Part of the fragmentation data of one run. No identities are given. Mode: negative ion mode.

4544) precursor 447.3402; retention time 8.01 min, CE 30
mz | norm. int.
:--- | :---
185.0222 | 0.020
261.2229 | 0.011
279.2333 | 1.000

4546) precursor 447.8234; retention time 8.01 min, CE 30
mz | norm. int.
:--- | :---
110.9848 | 0.013
185.0227 | 0.020
262.2255 | 0.012
279.2328 | 0.237
280.2365 | 1.000
280.3404 | 0.052

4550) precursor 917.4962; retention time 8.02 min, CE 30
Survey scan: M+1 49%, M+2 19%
mz | norm. int.
:--- | :---
279.2341 | 0.641
447.2531 | 1.000
917.4973 | 0.658

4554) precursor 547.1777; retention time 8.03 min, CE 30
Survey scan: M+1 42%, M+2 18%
mz | norm. int.
:--- | :---
110.9852 | 0.042
163.8962 | 0.026
164.9046 | 0.101
167.0111 | 0.058
178.8844 | 0.124
178.9202 | 0.049
185.0231 | 0.022
193.9079 | 0.121
194.9153 | 0.078
210.9112 | 0.062
250.9404 | 0.041
252.9199 | 0.029
266.9363 | 0.049
267.9460 | 0.025
279.2321 | 0.040
347.2586 | 0.049
379.2861 | 1.000
379.3839 | 0.025
499.1559 | 0.024
511.1546 | 0.036
529.1667 | 0.030
547.1780 | 0.069

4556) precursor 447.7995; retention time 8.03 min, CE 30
mz | norm. int.
:--- | :---
110.9855 | 0.012
167.0111 | 0.014
185.0224 | 0.023
279.2334 | 0.282
280.2365 | 1.000
280.3284 | 0.022
280.3494 | 0.016

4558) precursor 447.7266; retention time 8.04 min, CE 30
mz | norm. int.
:--- | :---
110.9851 | 0.022
167.0122 | 0.029
185.0217 | 0.027
261.2237 | 0.014
262.2251 | 0.012
279.2331 | 0.866
279.3266 | 0.033
279.3439 | 0.024
280.2367 | 1.000
280.3164 | 0.014
280.3365 | 0.028
280.3495 | 0.026

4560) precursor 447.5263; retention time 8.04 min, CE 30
mz | norm. int.
:--- | :---
110.9852 | 0.011
167.0111 | 0.014
185.0217 | 0.021
279.2333 | 1.000
279.3506 | 0.013

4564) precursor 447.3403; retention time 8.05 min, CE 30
mz | norm. int.
:--- | :---
110.9851 | 0.012
167.0113 | 0.019
185.0224 | 0.019
279.2333 | 1.000

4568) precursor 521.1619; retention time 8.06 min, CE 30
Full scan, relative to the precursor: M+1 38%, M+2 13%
mz | norm. int.
:--- | :---
110.9860 | 0.128
116.9287 | 0.292
162.9269 | 0.107
163.8968 | 0.123
164.9042 | 0.738
178.8844 | 0.410
178.9206 | 0.418
193.9085 | 1.000
194.9153 | 0.446
206.9156 | 0.158
210.9095 | 0.172
236.9272 | 0.138
248.9252 | 0.144
250.9414 | 0.380
252.9217 | 0.090
266.9377 | 0.107
267.9480 | 0.110
347.9669 | 0.085
503.1537 | 0.159
503.3580 | 0.042
521.1633 | 0.253

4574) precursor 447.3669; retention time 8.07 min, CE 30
mz | norm. int.
:--- | :---
110.9851 | 0.016
167.0113 | 0.025
185.0218 | 0.023
279.2334 | 1.000
279.3490 | 0.012

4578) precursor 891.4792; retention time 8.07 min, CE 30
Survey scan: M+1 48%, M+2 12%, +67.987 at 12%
mz | norm. int.
:--- | :---
185.0222 | 0.440
253.2177 | 0.290
279.2329 | 0.677
421.2365 | 0.541
447.2529 | 1.000
639.8179 | 0.026
655.2582 | 0.057
891.4803 | 0.789

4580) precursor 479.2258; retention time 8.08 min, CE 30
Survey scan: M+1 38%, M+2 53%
mz | norm. int.
:--- | :---
152.9960 | 0.512
185.0215 | 1.000

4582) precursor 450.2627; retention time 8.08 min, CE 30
mz | norm. int.
:--- | :---
279.2339 | 0.169
280.2367 | 1.000
281.2399 | 0.425
282.2409 | 0.915

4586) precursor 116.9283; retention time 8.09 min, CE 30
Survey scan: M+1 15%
mz | norm. int.
:--- | :---
100.9267 | 1.000

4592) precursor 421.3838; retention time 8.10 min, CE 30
mz | norm. int.
:--- | :---
110.9849 | 0.411
152.9957 | 0.091
167.0112 | 0.079
185.0219 | 1.000
185.1042 | 0.011
185.1141 | 0.014
253.2175 | 0.066

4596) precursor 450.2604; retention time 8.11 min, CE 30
mz | norm. int.
:--- | :---
279.2330 | 0.281
280.2361 | 1.000
281.2402 | 0.853
282.2430 | 0.834

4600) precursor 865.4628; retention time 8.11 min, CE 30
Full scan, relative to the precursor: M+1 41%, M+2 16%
mz | norm. int.
:--- | :---
185.0224 | 0.548
253.2191 | 0.109
421.2378 | 1.000
865.4651 | 0.223

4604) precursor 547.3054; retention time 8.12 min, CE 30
mz | norm. int.
:--- | :---
110.9868 | 0.071
152.9947 | 0.041
164.9048 | 0.338
167.0087 | 0.088
178.8847 | 0.151
178.9202 | 0.061
185.0198 | 0.053
193.9079 | 0.391
194.9171 | 0.201
206.9164 | 0.052
236.9261 | 0.053
248.9254 | 0.092
249.9377 | 0.065
250.9402 | 0.072
266.9350 | 0.044
267.9411 | 0.053
279.2306 | 0.080
347.2649 | 0.057
379.1602 | 0.044
379.2862 | 1.000
511.1546 | 0.068
529.1748 | 0.057

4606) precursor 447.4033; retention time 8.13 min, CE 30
mz | norm. int.
:--- | :---
110.9851 | 0.020
167.0112 | 0.050
185.0220 | 0.016
279.2333 | 1.000
279.3504 | 0.015

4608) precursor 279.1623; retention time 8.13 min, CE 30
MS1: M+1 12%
mz | norm. int.
:--- | :---
178.9337 | 1.000

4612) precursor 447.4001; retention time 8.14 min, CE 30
mz | norm. int.
:--- | :---
110.9852 | 0.024
167.0116 | 0.048
185.0223 | 0.018
261.2226 | 0.011
279.2333 | 1.000
279.3333 | 0.012

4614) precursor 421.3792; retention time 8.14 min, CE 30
mz | norm. int.
:--- | :---
110.9849 | 0.404
152.9955 | 0.069
167.0111 | 0.102
185.0219 | 1.000
185.1044 | 0.012
185.1138 | 0.012
185.1234 | 0.012
253.2174 | 0.074

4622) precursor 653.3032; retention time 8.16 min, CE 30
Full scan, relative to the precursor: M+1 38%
mz | norm. int.
:--- | :---
285.1241 | 0.041
653.3039 | 1.000

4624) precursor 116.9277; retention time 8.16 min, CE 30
mz | norm. int.
:--- | :---
100.0429 | 0.825
100.9259 | 1.000

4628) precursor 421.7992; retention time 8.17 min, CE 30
mz | norm. int.
:--- | :---
110.9849 | 0.490
111.9883 | 0.059
152.9958 | 0.123
167.0122 | 0.125
168.0143 | 0.056
185.0223 | 1.000
185.0933 | 0.025
185.2179 | 0.014
185.8766 | 0.044
186.0256 | 0.285
186.1380 | 0.022
186.2090 | 0.017
253.2186 | 0.039
254.2210 | 0.148

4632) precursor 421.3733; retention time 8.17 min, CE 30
mz | norm. int.
:--- | :---
110.9849 | 0.422
152.9952 | 0.101
167.0113 | 0.127
185.0219 | 1.000
185.0949 | 0.011
185.1046 | 0.012
185.1136 | 0.013
253.2175 | 0.083

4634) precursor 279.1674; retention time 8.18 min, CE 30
mz | norm. int.
:--- | :---
104.3343 | 1.000

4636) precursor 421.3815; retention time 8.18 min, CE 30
mz | norm. int.
:--- | :---
110.9849 | 0.418
152.9956 | 0.078
167.0108 | 0.114
185.0220 | 1.000
185.0955 | 0.010
185.1044 | 0.012
185.1146 | 0.022
253.2178 | 0.069

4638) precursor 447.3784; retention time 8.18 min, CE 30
mz | norm. int.
:--- | :---
110.9851 | 0.020
167.0113 | 0.060
185.0220 | 0.018
261.2225 | 0.012
279.2332 | 1.000
279.3329 | 0.023

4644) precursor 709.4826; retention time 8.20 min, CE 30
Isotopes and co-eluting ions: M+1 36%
mz | norm. int.
:--- | :---
279.2325 | 1.000
709.4774 | 0.117

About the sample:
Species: Ipomoea batatas
MS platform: Shimadzu LCMS-9030
Study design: Leaf metabolite profiles of four sweet potato cultivars grown in a randomized block trial in South Africa were compared by untargeted LC-MS. The aim was to find biochemical differences between cultivars.
Strain: Blesbok
Material: leaves
Extract: 80% methanol
Method: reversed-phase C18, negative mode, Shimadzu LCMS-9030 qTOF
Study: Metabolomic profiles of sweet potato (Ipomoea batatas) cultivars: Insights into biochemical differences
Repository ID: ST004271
